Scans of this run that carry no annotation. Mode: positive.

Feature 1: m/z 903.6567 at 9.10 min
              Mass Relative intensity
           62.0826                 10
           70.9991                  8
           76.0071                  8
          160.8491                  7
          176.0163                  8
          176.9091                  7
          184.1404                  8
          227.2510                  9
          230.7978                  8
          308.9731                  9
          376.8388                  8
          380.2180                  7
          399.6738                  8
          400.0108                  7
          430.7250                  7
          458.2489                  8
          482.3515                  8
          494.7057                  8
          559.4249                  8
          596.2156                  8
          601.0670                  7
          637.3986                  8
          651.6997                  8
          665.1074                  7
          696.5165                 30
          696.6061                 13
          706.9688                  7
          762.3391                  8
          868.8970                 22
          872.1170                  9
          891.3193                 11
          901.8281                  8
          903.6498                100

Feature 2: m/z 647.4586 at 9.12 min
              Mass Relative intensity
           55.0051                  3
          104.0214                  3
          118.0355                  3
          118.0636                  6
          126.1617                  3
          151.8149                  4
          161.1555                 10
          182.1428                  3
          214.2486                  4
          247.1503                  4
          252.8562                  3
          265.9113                  5
          273.8831                  4
          302.1260                  3
          344.2319                 14
          357.9149                  4
          363.9823                  3
          379.8337                  4
          402.1392                  4
          404.7698                  4
          418.7944                  4
          427.7024                  4
          459.9718                  3
          475.2535                  7
          481.7210                  3
          535.3397                  7
          560.5124                  4
          577.5306                  4
          625.3469                  3
          647.4500                100

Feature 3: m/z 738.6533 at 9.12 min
              Mass Relative intensity
           76.0623                  6
           89.0595                 12
           98.9238                  5
          131.0757                 11
          133.0875                 13
          133.1138                  7
          151.1925                  5
          195.1271                 11
          237.8835                  5
          245.2129                 13
          248.0835                  6
          307.2606                 32
          311.7662                  6
          346.9483                  6
          347.9856                  5
          383.8738                  5
          422.9164                 10
          439.3722                100
          439.4416                 10
          439.5079                  9
          440.3275                  6
          457.3666                 11
          476.0769                  6
          507.4393                 33
          521.4575                 49
          521.5314                 11
          524.2438                  7
          549.4656                 12
          562.9954                  7
          589.0029                  6
          630.2118                  6
          630.6730                  6
          728.2030                  6
          731.4291                  6
          734.4787                  6
          738.6605                 12

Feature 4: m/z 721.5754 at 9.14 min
              Mass Relative intensity
           56.0494                  2
           59.0593                 13
           70.0128                  2
          195.9141                  2
          205.1212                  3
          219.9073                  2
          220.8710                  2
          232.7915                  3
          281.0107                  2
          319.1011                  2
          335.2228                  2
          397.2742                 60
          399.3430                  3
          441.9799                  3
          468.2546                  5
          468.4619                  3
          472.3494                  5
          503.2117                  2
          517.0676                  2
          521.1234                  2
          580.5504                  5
          582.6490                  2
          611.0790                  2
          629.2610                  2
          642.5146                  2
          679.2748                  2
          721.5753                100

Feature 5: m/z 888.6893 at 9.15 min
              Mass Relative intensity
           69.0127                  5
          111.1209                  9
          117.0882                  9
          117.1197                  5
          140.1161                  4
          145.0960                  4
          173.0186                  4
          226.1870                  7
          228.8479                  9
          236.1218                  5
          267.0151                  4
          276.8280                  4
          285.9626                  4
          377.4305                  4
          416.0456                  4
          420.3687                  4
          435.7820                  5
          467.3748                  6
          520.8887                  5
          523.0672                  7
          624.1694                  4
          637.1093                  7
          641.7714                  4
          685.4623                  4
          686.8918                  4
          704.5590                  4
          736.6285                  4
          781.3292                  4
          808.9932                  3
          837.6969                  4
          868.2287                 17
          888.6922                100

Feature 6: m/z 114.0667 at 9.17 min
              Mass Relative intensity
           43.9854                 12
           44.0524                100
           44.0732                 26
           47.0308                 10
           52.9569                 10
           84.9077                 11

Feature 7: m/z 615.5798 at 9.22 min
              Mass Relative intensity
           85.1057                  6
          133.0896                  4
          140.0137                  5
          178.0128                  5
          238.2218                  6
          262.7797                  5
          285.0503                  5
          293.8456                  5
          299.3459                  5
          301.0675                  4
          301.8637                  7
          341.3534                  5
          352.4261                  5
          354.1736                  5
          387.0550                  5
          432.0137                  5
          441.1956                  5
          468.5245                  6
          589.9795                  5
          604.9324                  5
          605.8511                  5
          615.5759                100

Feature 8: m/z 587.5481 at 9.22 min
              Mass Relative intensity
           89.0545                 21
          119.9749                 14
          152.1346                  7
          175.8180                  8
          232.1965                 11
          260.2721                  8
          264.9412                 10
          266.8274                 13
          268.8580                  8
          284.0988                  7
          296.0060                  8
          298.1644                  9
          310.8337                  7
          341.3850                  7
          348.9501                  8
          359.2473                 19
          372.0818                  7
          388.3104                  7
          390.7380                  8
          438.3046                  8
          445.8043                  7
          458.9010                  7
          463.4653                  8
          503.5599                  7
          515.8798                  7
          564.5317                  7
          568.0175                  8
          587.5488                100

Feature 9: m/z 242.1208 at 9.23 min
              Mass Relative intensity
           83.0475                 10
          106.0634                100
          106.1012                  8
          109.9822                  8
          116.1425                  8
          121.0431                 33
          124.0481                  9
          219.7540                 10
          225.9780                  8
          232.7434                  9
          242.1209                 22

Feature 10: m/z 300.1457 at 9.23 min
              Mass Relative intensity
           89.0590                 22
           93.0603                 23
          106.0706                 18
          128.8992                 17
          136.9929                 17
          149.8320                 12
          199.1164                 43
          275.2152                 10
          276.1499                  9
          300.1489                100

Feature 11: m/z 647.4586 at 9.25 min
              Mass Relative intensity
           57.0702                  6
           61.9338                  4
           71.0574                  4
          105.1139                  4
          179.0945                  5
          207.2581                  4
          211.0134                  4
          311.3280                  6
          347.1517                  9
          383.9877                  4
          384.8436                 10
          397.9232                  4
          430.2966                  4
          434.1659                  5
          437.2237                  7
          441.2805                  7
          447.5168                  5
          567.3611                  4
          598.6763                  4
          601.1926                  5
          609.6750                  6
          626.6292                 16
          635.4437                  5
          647.4573                100

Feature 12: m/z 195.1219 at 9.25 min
              Mass Relative intensity
           43.0521                 34
           45.0313                100
           77.0927                  6
           92.0930                  7
          113.0961                 12
          116.9653                 43
          126.0525                  6
          139.0800                  9
          169.8302                  6
          170.8873                  6

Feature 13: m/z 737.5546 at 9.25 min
              Mass Relative intensity
           50.9419                  9
           95.0854                 10
          110.9404                  9
          122.9950                  9
          126.8600                 14
          167.0350                  9
          168.1202                 11
          209.0313                 11
          241.0231                  9
          261.2368                  9
          263.7683                 12
          271.2198                  9
          288.9146                 15
          307.2706                 25
          340.1872                 11
          376.3938                  9
          391.9415                 11
          399.8621                 11
          419.2746                  9
          431.8231                 10
          445.0897                 13
          447.8206                  9
          481.2932                  9
          491.7251                 24
          511.8439                  9
          555.9255                 11
          597.3699                  9
          639.6239                 11
          650.6797                 15
          665.0908                 12
          695.6213                  9
          716.6558                 13
          737.5531                100

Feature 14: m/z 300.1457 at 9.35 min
              Mass Relative intensity
           74.0620                 10
           78.1055                 12
           99.0496                  8
          106.0625                100
          106.0945                 17
          106.1352                  8
          136.8464                  8
          242.0791                 31
          246.2682                  9
          254.7985                 31
          258.0249                 10
          282.0576                 13

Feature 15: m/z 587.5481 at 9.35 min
              Mass Relative intensity
           89.0546                 32
          118.0009                 10
          129.8312                 10
          130.1570                 20
          160.9875                  7
          167.2127                  5
          196.7995                  6
          223.9036                  5
          225.8851                  6
          275.2626                  6
          283.3170                  7
          286.2932                  7
          305.9012                  5
          347.0405                  5
          352.1120                  6
          357.9694                  5
          373.7236                  6
          477.1241                  5
          496.1871                  5
          513.1047                  6
          539.0800                  5
          587.5495                100

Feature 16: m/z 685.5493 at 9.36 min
              Mass Relative intensity
           59.0573                  7
           84.8702                  5
          124.0299                  9
          150.8313                  6
          188.1060                  6
          317.2077                 15
          339.8920                  5
          387.3659                  6
          390.4755                  6
          450.1082                  5
          479.4053                  6
          515.5510                  6
          516.4281                  5
          533.9222                  6
          536.2608                  6
          570.8773                  7
          600.5181                  7
          613.6664                  5
          631.3370                  6
          656.2882                  6
          667.3420                 14
          667.4715                  7
          669.8666                  8
          685.5476                100

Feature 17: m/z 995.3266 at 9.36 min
              Mass Relative intensity
           48.0205                  7
           95.9556                  9
          147.0628                 14
          149.0529                 21
          176.1996                 10
          185.9612                  9
          207.0356                 42
          221.0825                 53
          221.1439                 16
          222.8489                  9
          274.2252                  8
          281.0471                 40
          281.0977                 14
          282.0463                 15
          295.1020                 20
          296.1024                 24
          308.9083                 16
          310.8288                 10
          369.1246                 79
          369.1949                  8
          370.1132                100
          370.2890                 10
          383.1587                  7
          437.2806                  7
          472.7202                 12
          473.2976                  7
          506.9221                 13
          568.7839                 14
          578.2067                  7
          650.1859                  7
          682.0720                 10
          727.6917                 12
          770.8959                  8
          826.8513                  7
          914.1874                 14
          984.8851                  7

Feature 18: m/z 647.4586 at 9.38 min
              Mass Relative intensity
           68.9462                  6
           89.0604                 10
          147.1379                  6
          158.8238                  5
          188.9890                  5
          206.1426                  7
          208.8481                  5
          264.2437                  6
          281.1728                 12
          286.1923                  6
          292.0364                  7
          488.4154                  5
          521.3433                  5
          528.2697                  5
          559.2076                  5
          564.3976                  5
          573.3143                 24
          591.4171                  6
          647.4555                100

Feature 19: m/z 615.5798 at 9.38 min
              Mass Relative intensity
           60.0760                 15
           88.0413                  5
          117.1475                  5
          135.1255                 18
          213.1536                  4
          216.8428                  5
          226.1971                 15
          227.8556                  5
          228.9511                  5
          279.1936                  5
          323.7664                  5
          351.6728                  8
          362.3947                  5
          366.1002                  6
          387.2689                  4
          407.4041                  8
          431.2264                  6
          450.7908                  5
          501.9239                  5
          509.1546                  6
          516.7521                  9
          526.5413                  4
          615.5772                100

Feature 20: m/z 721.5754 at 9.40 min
              Mass Relative intensity
           59.0597                 11
          153.8383                  2
          214.1221                  2
          286.2250                  2
          331.6805                  3
          333.2732                  4
          347.2970                  3
          378.0004                  3
          382.9299                  2
          387.3262                  3
          397.2770                 39
          398.7941                  5
          430.4392                  3
          440.9303                  2
          467.7044                  2
          489.0611                  2
          564.2634                  4
          572.9568                  2
          578.2627                  3
          580.5446                  2
          580.5944                  2
          602.0066                  2
          605.5685                  2
          637.5882                  2
          649.2005                  2
          669.1539                  2
          703.3113                  3
          706.1012                  2
          721.5737                100

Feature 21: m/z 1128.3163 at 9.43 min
              Mass Relative intensity
           46.9965                  6
           71.0280                  6
           82.0214                  7
          124.9323                 18
          159.9828                  6
          215.9007                  5
          217.9917                  6
          221.0816                 15
          240.9513                  5
          265.1590                  7
          281.0501                 21
          282.2253                  7
          316.2243                  6
          350.7995                  5
          355.0680                100
          400.3655                  6
          415.0489                  8
          429.0924                 46
          429.1842                  9
          451.9403                  6
          465.4458                  6
          478.1094                  6
          488.6547                  6
          503.1022                 19
          503.1520                  6
          512.2748                  6
          553.7063                  6
          559.6968                  6
          662.5573                  6
          741.0270                 10
          796.6091                 11
          899.2294                  6
          966.8939                  6
         1061.0308                  6
         1111.2694                 16
         1128.3015                 32

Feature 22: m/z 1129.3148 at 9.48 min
              Mass Relative intensity
           51.0160                 11
           74.0706                 12
          104.0295                 11
          113.8505                 10
          150.1855                 12
          221.0795                100
          221.1543                 10
          222.0902                 61
          226.8983                 19
          281.0446                 18
          281.1184                 11
          284.1685                 10
          355.0718                 47
          356.0671                 21
          370.1333                 10
          415.0183                 11
          423.9919                 18
          429.0851                100
          429.2085                 13
          430.0956                 29
          433.8781                 10
          443.1381                 26
          461.1679                 14
          489.0477                 18
          503.1047                 49
          504.1109                 21
          504.2039                 10
          564.0785                 14
          564.4086                 10
          606.3080                 18
          652.1675                 13
          804.8104                 10
          874.2443                 12
          878.3021                 11
          953.8088                 10
         1129.3220                 81

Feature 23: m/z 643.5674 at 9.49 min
              Mass Relative intensity
           80.8709                 28
           91.0596                 32
          107.8871                 34
          117.0901                100
          132.0745                 31
          172.9283                 47
          221.8871                 28
          233.1162                 35
          233.9073                 28
          241.0497                 35
          331.9102                 32
          332.7794                 33
          337.1001                 32
          360.7136                 34
          369.1181                 29
          411.3488                 32
          421.2169                 29
          476.3149                 30
          484.2961                 32
          491.3629                 29
          499.7400                 28
          510.8184                 40
          526.9630                 29
          613.4240                 36

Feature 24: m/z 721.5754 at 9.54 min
              Mass Relative intensity
           59.0599                 40
           65.0825                  4
          134.0634                  4
          137.8948                  3
          140.0686                  5
          158.9026                  5
          168.8284                  5
          219.2011                  4
          249.2747                  4
          258.7545                  5
          271.7766                  4
          305.8689                  4
          313.6965                  4
          325.1223                  4
          343.1388                  4
          397.2720                100
          412.7136                  4
          416.2219                  3
          421.6655                  4
          424.2201                  6
          430.6895                  3
          435.1725                  4
          437.8840                  5
          441.8835                  4
          451.6699                  4
          454.5555                  4
          464.6909                  5
          471.4607                  4
          547.8157                  4
          640.4035                  4
          700.7216                  3
          721.5858                 96

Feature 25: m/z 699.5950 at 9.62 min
              Mass Relative intensity
           50.9172                  9
           85.1088                 22
           99.1257                 33
          102.0962                  9
          105.0012                100
          105.0432                 14
          131.0473                 11
          131.9498                 10
          171.9775                  9
          188.0743                 10
          201.1398                 29
          201.1823                 15
          281.0706                 22
          283.1622                  9
          289.3236                 10
          311.2895                 21
          353.1487                 11
          357.2736                 16
          368.7738                  9
          410.0568                 11
          414.9800                 13
          416.9835                 11
          462.0723                 15
          471.0017                  9
          485.5865                 13
          546.0464                 10
          547.8823                 10
          589.8307                 22
          594.3977                 10
          603.5341                 11
          649.1558                 10
          663.9477                 11

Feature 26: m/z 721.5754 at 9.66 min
              Mass Relative intensity
           52.9937                  8
           59.0604                 40
          101.1355                  7
          125.0557                  7
          143.0482                  5
          143.9083                  4
          154.9695                  6
          173.1478                 15
          228.9859                  4
          235.0314                  5
          313.7570                  5
          326.7702                  5
          328.2562                  4
          364.1463                  4
          397.2736                100
          397.4628                  6
          451.4116                  4
          480.9258                  4
          484.0054                  5
          509.9347                  4
          510.3754                  4
          522.1609                  5
          563.4335                  6
          588.6412                  4
          627.1003                  5
          634.6172                  4
          678.3276                 11
          716.2083                  4
          719.9848                  4
          721.5804                 92

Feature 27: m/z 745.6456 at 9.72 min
              Mass Relative intensity
           40.0030                  8
           53.9873                  4
          107.1258                  4
          111.9540                  6
          133.0903                  9
          144.9371                  4
          162.8809                  4
          168.7987                  4
          178.2182                  4
          200.9552                  6
          216.1242                  7
          218.8102                  5
          240.2300                  6
          315.0954                  5
          336.9141                  4
          340.8123                  4
          364.0375                  4
          364.8709                  5
          377.2964                  9
          378.8935                  4
          385.9600                  5
          398.0721                  4
          428.0237                  4
          492.5992                  5
          494.3733                  5
          505.0416                  8
          517.5161                  6
          519.6055                  4
          610.8527                  4
          611.4917                  4
          624.4861                  5
          636.3848                  5
          650.4721                  4
          702.3649                  6
          730.0032                  5
          745.6360                100

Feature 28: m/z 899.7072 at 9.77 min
              Mass Relative intensity
           90.9717                  9
           90.9948                  6
           99.0751                  3
          100.9392                  4
          228.8121                  3
          337.7858                  3
          338.6626                  3
          344.9922                  3
          348.9512                  3
          373.0461                  3
          431.0385                  5
          435.0752                  4
          463.8359                  3
          476.2395                  4
          498.8816                 15
          525.1713                  3
          578.7177                  3
          626.8989                  3
          714.1960                  3
          765.3076                  3
          775.2859                  3
          791.1859                  3
          798.5080                  3
          810.3995                  3
          860.2828                  3
          877.9791                  3
          883.5709                  5
          893.2787                  3
          899.7054                100

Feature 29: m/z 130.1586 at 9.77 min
              Mass Relative intensity
           41.0336                 61
           41.9148                 10
           57.0720                100
           57.9095                 12
           59.0578                 14
           67.0508                 45
           67.0800                 10
          119.9149                 11
          128.0855                  9

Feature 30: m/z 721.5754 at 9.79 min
              Mass Relative intensity
           59.0585                 18
           59.0911                  5
           75.0138                  4
          105.8454                  6
          116.9486                  3
          162.0244                  3
          363.8835                  5
          397.2688                 42
          397.3950                  3
          398.2688                  7
          403.2346                  3
          431.9895                  3
          453.5399                  4
          455.6823                  3
          490.9941                  4
          530.2911                  7
          580.5414                  6
          591.0568                  3
          601.1724                  3
          602.0582                  3
          614.6481                  3
          615.3461                  3
          638.6607                  3
          699.1248                  3
          721.5713                100

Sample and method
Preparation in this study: Urine frozen at -80 C; analysed by Q-TOF LC-MS/MS in positive mode; pooled group samples injected at two volumes.
Sample: run type: pooled QC; method: Q-TOF LC-MS/MS positive mode
Project: Metabolomics Workbench ST000329 - GNPS - Minimal change disease and focal segmental sclerosis in urine
MassIVE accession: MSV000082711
